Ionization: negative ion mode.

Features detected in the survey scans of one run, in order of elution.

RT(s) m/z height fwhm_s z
145 1086.353 1.0e1 6 -
145 1705.501 8.0e0 3 -
146 367.071 2.9e1 2 -
147 739.105 6.6e1 4 -
147 767.051 4.4e1 4 -
147 397.015 3.7e1 3 -
147 396.018 2.8e1 4 -
147 789.010 2.3e1 2 -
147 791.008 2.3e1 4 -
147 745.084 1.0e1 4 -
147 411.054 4.9e1 2 -
147 113.024 4.2e1 5 -
147 344.085 3.9e1 3 -
147 468.965 2.8e1 3 -
147 438.970 2.1e1 3 -
147 183.014 1.8e1 5 -
147 504.081 1.8e1 3 -
147 306.079 1.5e1 6 -
148 161.045 6.9e1 5 -
148 101.023 6.6e1 3 -
148 429.981 4.8e1 4 -
148 401.987 6.9e1 3 -
148 402.996 2.8e1 4 -
148 572.135 1.7e1 4 -
148 508.098 1.5e1 4 -
148 453.945 1.2e1 4 -
149 102.952 1.0e1 6 -
150 1552.464 8.1e0 3 -
150 462.965 1.5e1 6 -
150 119.032 9.3e0 6 -
150 115.921 8.1e0 4 -
150 152.897 7.1e0 2 -
151 433.998 1.2e1 3 -
151 399.997 1.2e1 3 -
151 375.047 1.9e1 6 -
152 375.053 1.9e1 4 -
152 1353.507 1.7e1 4 -
152 118.992 7.1e0 4 -
152 137.008 5.5e1 55 -
152 403.049 1.0e1 4 -
